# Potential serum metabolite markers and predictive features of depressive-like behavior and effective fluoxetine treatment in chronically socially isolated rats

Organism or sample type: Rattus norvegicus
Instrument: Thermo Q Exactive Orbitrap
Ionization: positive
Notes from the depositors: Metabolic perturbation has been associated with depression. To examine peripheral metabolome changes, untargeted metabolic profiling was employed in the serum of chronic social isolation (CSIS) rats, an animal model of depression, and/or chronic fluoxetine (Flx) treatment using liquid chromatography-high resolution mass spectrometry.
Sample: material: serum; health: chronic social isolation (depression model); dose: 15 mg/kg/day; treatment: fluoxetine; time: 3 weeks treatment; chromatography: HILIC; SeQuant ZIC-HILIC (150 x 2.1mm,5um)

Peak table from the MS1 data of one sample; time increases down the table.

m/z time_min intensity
167.022 20.00 2.8e4
122.547 20.05 3.2e5
186.007 20.05 8.4e4
122.079 20.05 7.1e4
200.034 20.05 3.5e4
123.049 20.05 3.5e4
123.091 20.05 2.7e4
154.005 20.05 2.4e4
98.975 20.05 2.1e4
242.925 20.05 2.0e4
139.018 20.11 1.5e6
90.055 20.11 7.1e5
125.986 20.11 6.7e5
171.005 20.11 2.1e5
180.044 20.11 2.0e5
140.001 20.11 2.0e5
97.991 20.11 1.9e5
227.033 20.11 1.6e5
296.970 20.11 1.6e5
213.018 20.11 1.0e5
174.160 20.11 7.5e4
255.943 20.11 6.8e4
168.010 20.11 6.1e4
299.970 20.11 5.2e4
340.996 20.11 5.1e4
143.997 20.11 4.4e4
326.930 20.11 3.7e4
200.023 20.11 3.5e4
310.985 20.11 3.4e4
241.049 20.11 3.1e4
143.011 20.11 3.1e4
157.133 20.11 2.6e4
223.058 20.11 2.5e4
323.931 20.11 2.4e4
269.959 20.11 2.4e4
102.535 20.11 2.3e4
193.973 20.16 1.8e5
186.018 20.16 1.7e5
185.023 20.16 1.1e5
84.959 20.16 5.8e4
220.934 20.16 5.7e4
312.942 20.16 4.6e4
167.018 20.16 3.9e4
209.036 20.16 2.6e4
167.003 20.16 2.4e4
81.520 20.16 2.3e4
184.003 20.16 2.2e4
237.999 20.16 2.0e4
84.081 20.22 9.4e5
142.097 20.22 3.7e4
370.956 20.22 3.1e4
151.031 20.22 2.5e4
139.018 20.27 1.2e6
222.055 20.27 2.4e5
212.032 20.27 4.8e4
227.044 20.27 4.0e4
242.075 20.27 3.8e4
125.982 20.27 3.8e4
181.039 20.27 3.7e4
115.094 20.27 2.6e4
175.002 20.27 2.1e4
181.047 20.27 2.0e4
90.055 20.33 7.3e5
114.066 20.33 6.7e5
102.034 20.33 3.2e5
167.005 20.33 5.8e4
225.029 20.33 4.4e4
252.126 20.33 2.7e4
332.947 20.33 2.6e4
172.058 20.33 2.6e4
72.044 20.33 2.4e4
212.979 20.33 2.2e4
103.123 20.38 7.8e5
141.113 20.38 2.7e5
60.045 20.38 2.6e5
189.073 20.38 5.9e4
251.185 20.38 4.9e4
264.960 20.38 3.0e4
89.059 20.38 2.4e4
136.048 20.38 2.2e4
188.128 20.38 2.1e4
294.938 20.44 2.0e4
100.079 20.66 3.1e4
123.091 20.66 2.6e4
193.143 20.66 2.4e4
170.117 20.66 2.1e4
83.080 20.71 3.6e4
185.023 20.71 3.0e4
520.507 20.71 2.9e4
101.073 20.71 2.0e4
274.139 20.82 4.4e4
188.175 20.82 3.4e4
134.071 20.87 2.6e4
115.054 20.99 2.4e4
127.012 21.04 2.1e5
218.161 21.04 6.3e4
77.070 21.04 4.0e4
83.041 21.04 2.9e4
119.060 21.04 2.4e4
165.028 21.04 2.4e4
224.065 21.04 2.3e4
83.076 21.04 2.3e4
134.063 21.04 2.3e4
238.118 21.04 2.3e4
125.042 21.04 2.1e4
174.112 21.04 2.1e4
95.060 21.10 1.6e6
84.081 21.10 1.0e6
123.055 21.10 8.8e5
144.982 21.10 8.3e5
132.102 21.10 8.1e5
207.057 21.10 8.0e5
130.159 21.10 7.5e5
114.066 21.10 7.3e5
90.055 21.10 6.9e5
74.060 21.10 6.2e5
166.042 21.10 5.7e5
226.080 21.10 5.5e5
84.057 21.10 3.9e5
114.091 21.10 3.3e5
194.117 21.10 2.6e5
151.096 21.10 2.5e5
209.054 21.10 2.5e5
168.039 21.10 1.8e5
220.088 21.10 1.7e5
125.107 21.10 1.2e5
393.297 21.10 9.9e4
371.315 21.10 7.2e4
232.112 21.10 7.0e4
222.068 21.10 6.3e4
228.232 21.10 5.8e4
413.265 21.10 5.5e4
230.211 21.10 4.0e4
103.086 21.10 3.5e4
269.210 21.10 2.9e4
180.102 21.10 2.7e4
172.133 21.10 2.3e4
88.076 21.15 1.4e6
90.091 21.15 8.6e5
60.056 21.15 3.7e5
195.122 21.15 3.5e5
141.113 21.15 3.4e5
60.045 21.15 2.7e5
61.029 21.15 2.4e5
90.977 21.15 2.0e5
69.045 21.15 1.3e5
158.964 21.15 9.2e4
83.068 21.15 6.8e4
158.154 21.15 4.0e4
151.086 21.15 3.6e4
165.046 21.15 3.1e4
206.073 21.15 2.7e4
164.107 21.15 2.6e4
75.055 21.15 2.6e4
810.596 21.15 2.4e4
277.200 21.15 2.4e4
254.093 21.15 2.3e4
362.925 21.15 2.2e4
101.061 21.15 2.2e4
129.070 21.15 2.1e4
106.086 21.15 2.1e4
140.026 21.15 2.0e4
149.071 21.15 2.0e4
83.058 21.32 3.1e5
84.081 21.37 8.8e5
130.159 21.37 6.5e5
114.066 21.37 6.4e5
163.031 21.37 5.7e4
205.041 21.37 2.1e4
83.081 21.43 3.5e4
89.107 21.48 1.7e6
355.154 21.54 1.4e5
104.107 21.59 1.8e6
60.056 21.59 2.8e5
60.045 21.59 2.7e5
112.039 21.59 2.1e4
238.115 21.70 3.6e4
100.079 21.70 2.4e4
115.054 21.70 2.2e4
149.059 21.70 2.1e4
90.055 21.76 5.8e5
270.977 21.76 2.4e4
62.043 21.76 2.2e4
70.065 21.92 1.3e5
83.068 21.98 5.7e4
74.060 22.03 4.8e5
83.052 22.03 6.0e4
83.041 22.03 3.3e4
189.171 22.09 2.8e4
146.165 22.14 8.2e5
174.135 22.14 8.0e5
130.159 22.14 6.1e5
157.108 22.14 3.6e4
175.131 22.14 2.1e4
125.043 22.14 2.0e4
95.060 22.20 1.4e6
144.982 22.20 7.0e5
132.102 22.20 6.7e5
114.066 22.20 5.5e5
84.057 22.20 3.8e5
60.045 22.20 2.4e5
135.003 22.20 1.2e5
148.075 22.20 2.0e4
67.042 22.25 1.1e5
226.012 22.31 1.9e5
120.065 22.31 1.3e5
202.994 22.31 2.8e4
139.988 22.36 5.4e5
184.985 22.36 4.3e5
199.001 22.36 3.7e5
181.014 22.36 3.6e5
320.217 22.36 1.9e5
228.007 22.36 9.3e4
182.022 22.36 4.1e4
143.981 22.36 3.5e4
140.995 22.36 3.2e4
195.993 22.36 3.0e4
111.020 22.36 2.5e4
238.079 22.36 2.3e4
156.990 22.36 2.3e4
188.978 22.36 2.3e4
215.983 22.36 2.3e4
131.533 22.42 3.3e4
84.081 22.48 8.2e5
83.041 22.53 2.5e4
132.987 22.53 2.2e4
89.059 22.53 2.0e4
87.091 22.58 2.7e4
90.055 22.64 5.1e5
107.967 22.64 4.3e4
83.081 22.64 4.0e4
133.063 22.64 2.2e4
95.060 22.69 1.4e6
88.076 22.69 1.1e6
251.159 22.69 4.9e4
74.097 22.80 1.6e6
130.159 22.91 5.8e5
90.055 22.91 5.6e5
221.092 22.91 3.0e4
276.195 22.91 2.0e4
104.107 22.97 1.8e6
116.070 22.97 5.6e5
60.045 22.97 2.2e5
61.029 22.97 2.0e5
189.073 22.97 6.4e4
239.097 22.97 4.8e4
204.123 22.97 2.2e4
182.992 22.97 2.0e4
144.982 23.02 9.8e5
83.058 23.02 3.1e5
153.011 23.02 1.6e5
157.006 23.02 1.1e5
128.950 23.02 7.1e4
111.984 23.02 4.8e4
172.956 23.02 4.2e4
208.133 23.02 2.5e4
182.976 23.02 2.3e4
810.596 23.02 2.1e4
165.112 23.02 2.1e4
154.990 23.08 1.4e6
138.995 23.08 5.8e5
196.016 23.08 2.8e5
110.020 23.08 2.0e5
180.021 23.08 2.0e5
180.989 23.08 2.0e5
141.958 23.08 1.6e5
169.977 23.08 1.5e5
195.005 23.08 1.2e5
155.974 23.08 1.2e5
201.990 23.08 1.1e5
137.987 23.08 8.4e4
209.946 23.08 8.2e4
152.995 23.08 8.0e4
113.963 23.08 7.6e4
213.982 23.08 5.6e4
328.914 23.08 4.9e4
216.006 23.08 4.7e4
137.000 23.08 4.7e4
183.985 23.08 4.2e4
97.968 23.08 3.9e4
179.014 23.08 3.3e4
222.016 23.08 3.2e4
402.901 23.08 2.9e4
342.930 23.08 2.8e4
155.990 23.08 2.3e4
331.914 23.08 2.1e4
225.196 23.08 2.0e4
224.011 23.13 5.5e5
84.057 23.13 3.8e5
238.027 23.13 7.0e4
83.052 23.13 5.9e4
81.047 23.13 3.2e4
312.942 23.13 2.2e4
75.092 23.19 1.8e5
83.068 23.19 6.3e4
234.927 23.19 2.7e4
215.980 23.19 2.0e4
118.086 23.24 1.4e6
88.076 23.24 1.1e6
84.081 23.24 9.0e5
114.066 23.24 5.5e5
141.113 23.24 2.9e5
168.123 23.24 1.6e5
250.177 23.24 5.3e4
83.051 23.24 3.5e4
132.003 23.24 3.3e4
123.091 23.24 2.5e4
189.080 23.24 2.1e4
130.159 23.30 6.3e5
116.070 23.30 6.2e5
138.055 23.30 4.5e4
156.042 23.30 4.1e4
189.046 23.30 4.0e4
132.102 23.46 5.5e5
114.066 23.52 5.1e5
74.060 23.52 4.7e5
394.300 23.52 2.8e4
60.045 23.57 2.8e5
177.046 23.57 2.1e4
144.982 23.68 8.5e5
83.052 23.68 6.6e4
113.059 23.68 2.5e4
270.977 23.68 2.3e4
118.086 23.73 1.2e6
105.042 23.73 8.6e5
132.102 23.73 6.3e5
130.159 23.73 6.3e5
90.055 23.73 5.2e5
84.057 23.73 4.1e5
130.086 23.73 3.4e5
102.055 23.73 2.7e5
124.039 23.73 2.0e5
120.065 23.73 1.2e5
212.149 23.73 8.4e4
133.063 23.73 2.2e4
191.154 23.73 2.1e4
138.066 23.73 2.0e4
100.112 23.79 9.7e4
388.341 23.79 3.4e4
83.040 23.79 3.2e4
112.039 23.79 2.3e4
174.081 23.79 2.3e4
114.066 23.84 4.7e5
81.042 23.84 3.1e4
83.080 23.84 2.7e4
190.071 23.84 2.1e4
74.096 23.96 1.7e6
140.082 24.07 2.1e4
74.096 24.18 1.8e6
105.042 24.18 5.9e5
146.989 24.18 3.0e4
190.979 24.23 6.1e5
132.102 24.23 5.5e5
194.975 24.23 2.0e5
208.990 24.23 7.1e4
149.952 24.23 3.2e4
133.063 24.23 2.0e4
204.995 24.29 1.6e5
206.991 24.29 9.5e4
83.052 24.29 7.2e4
209.985 24.29 2.3e4
144.982 24.34 8.0e5
141.113 24.34 2.6e5
83.071 24.34 3.4e4
183.985 24.34 2.1e4
193.143 24.34 2.1e4
61.029 24.46 2.0e5
72.081 24.51 2.1e5
120.065 24.51 9.5e4
187.126 24.57 2.3e4
123.091 24.57 2.1e4
105.042 24.73 8.4e5
114.066 24.78 4.8e5
144.982 24.84 8.4e5
132.102 24.84 5.9e5
74.060 24.84 4.1e5
72.081 24.84 2.1e5
61.029 24.84 1.8e5
130.159 24.89 5.6e5
90.055 24.89 4.5e5
83.080 24.89 3.8e4
496.339 24.89 2.1e4
137.998 24.95 3.1e4
181.988 25.00 1.6e5
130.159 25.06 4.7e5
196.004 25.06 5.3e4
132.987 25.06 2.0e4
114.066 25.11 4.7e5
74.060 25.11 4.0e5
83.080 25.11 4.7e4
153.993 25.11 3.8e4
238.082 25.11 2.8e4
84.057 25.28 5.0e5
83.052 25.28 7.4e4
144.982 25.33 9.2e5
141.113 25.33 2.3e5
61.029 25.33 1.3e5
70.065 25.33 8.9e4
67.042 25.39 2.0e5
83.039 25.39 4.6e4
